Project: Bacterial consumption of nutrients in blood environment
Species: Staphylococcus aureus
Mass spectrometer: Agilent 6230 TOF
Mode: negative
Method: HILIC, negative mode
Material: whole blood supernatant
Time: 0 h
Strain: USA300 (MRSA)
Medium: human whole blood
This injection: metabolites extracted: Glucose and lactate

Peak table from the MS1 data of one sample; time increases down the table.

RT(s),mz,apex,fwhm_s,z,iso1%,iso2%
96,429.163,2.8e4,5,-,-,-
96,63.992,2.8e4,20,-,-,-
96,196.045,2.7e4,8,-,-,-
96,457.192,2.5e4,5,-,-,-
96,107.992,2.0e4,21,-,-,-
96,556.251,1.4e4,8,-,-,-
96,309.083,1.4e4,8,-,-,-
96,512.240,1.3e4,8,-,-,-
96,259.812,7.9e3,6,-,-,-
96,416.126,7.4e3,10,-,-,-
96,214.016,6.5e3,7,-,-,-
97,459.156,3.6e4,7,1,27,-
97,259.021,3.0e4,11,-,-,-
97,329.113,2.5e4,6,-,-,-
97,324.093,1.8e4,16,-,-,-
97,84.975,1.7e4,35,-,-,-
97,382.113,1.7e4,6,-,-,-
97,142.982,1.6e4,4,-,-,-
97,495.139,1.6e4,4,-,-,-
97,256.010,1.2e4,20,-,-,-
97,283.060,1.2e4,11,-,-,-
97,188.088,8.2e3,5,-,-,-
97,602.200,7.4e3,7,-,-,-
98,230.083,1.9e4,8,-,-,-
98,959.979,1.6e4,47,-,-,-
98,331.087,1.1e4,8,-,-,-
98,339.064,8.3e3,11,-,-,-
99,378.140,3.9e4,10,-,-,-
99,352.106,1.9e4,7,-,-,-
99,261.100,1.5e4,7,-,-,-
99,386.114,1.4e4,8,-,-,-
99,286.983,1.3e4,7,-,-,-
100,370.081,3.5e4,18,-,-,-
100,360.109,3.3e4,8,-,-,-
100,369.069,3.2e4,5,-,-,-
100,94.980,2.5e4,6,-,-,-
100,287.050,2.5e4,11,-,-,-
100,306.058,2.1e4,7,-,-,-
100,361.085,1.8e4,7,-,-,-
100,619.285,1.5e4,8,-,-,-
100,438.153,1.1e4,7,-,-,-
100,552.994,8.2e3,5,-,-,-
100,414.113,7.8e3,9,-,-,-
101,485.085,3.5e4,5,-,-,-
101,583.269,3.0e4,8,1,38,-
101,463.194,2.3e4,13,-,-,-
101,403.105,1.7e4,6,-,-,-
101,563.106,1.6e4,4,-,-,-
101,643.214,1.6e4,7,-,-,-
101,787.318,1.3e4,4,-,-,-
101,595.281,1.2e4,7,-,-,-
101,502.163,7.0e3,4,-,-,-
102,146.922,2.8e4,6,-,-,-
102,549.092,2.3e4,19,-,-,-
102,638.342,9.5e3,7,-,-,-
103,142.927,3.4e4,7,-,-,-
103,525.060,1.4e4,6,-,-,-
104,455.008,2.4e4,11,-,-,-
104,623.036,2.0e4,7,-,-,-
104,721.014,2.0e4,6,-,-,-
104,381.121,1.6e4,4,-,-,-
104,390.099,1.3e4,16,-,-,-
105,1057.893,3.5e4,134,-,-,-
105,1056.918,2.5e4,131,-,-,-
105,389.089,2.2e4,4,-,-,-
105,255.055,1.4e4,14,-,-,-
105,171.057,1.2e4,7,-,-,-
105,741.185,1.2e4,8,-,-,-
105,406.102,9.1e3,7,-,-,-
106,190.017,3.8e4,22,-,-,-
106,610.313,3.5e4,9,-,-,-
106,237.983,3.4e4,46,-,-,-
106,263.016,3.1e4,11,-,-,-
106,259.000,2.9e4,6,-,-,-
106,138.970,2.8e4,30,-,-,-
106,129.019,2.5e4,24,-,-,-
106,254.049,2.4e4,7,-,-,-
106,320.098,2.3e4,5,-,-,-
106,133.945,2.2e4,9,-,-,-
106,306.079,2.2e4,6,-,-,-
106,173.048,2.0e4,6,-,-,-
106,552.984,1.7e4,5,-,-,-
106,403.095,1.6e4,11,-,-,-
106,211.030,1.6e4,5,-,-,-
106,393.117,1.6e4,10,-,-,-
106,175.025,1.4e4,8,-,-,-
106,392.122,1.4e4,6,-,-,-
106,650.962,1.0e4,4,-,-,-
106,408.115,9.2e3,5,-,-,-
106,100.003,9.2e3,4,-,-,-
107,245.045,3.8e4,11,-,-,-
107,212.926,3.3e4,8,-,-,-
107,596.296,3.2e4,7,-,-,-
107,173.008,3.2e4,37,-,-,-
107,353.085,2.9e4,13,-,-,-
107,382.102,2.9e4,11,-,-,-
107,221.951,2.8e4,5,-,-,-
107,496.178,2.6e4,12,-,-,-
107,176.943,2.6e4,7,-,-,-
107,503.211,2.3e4,14,-,-,-
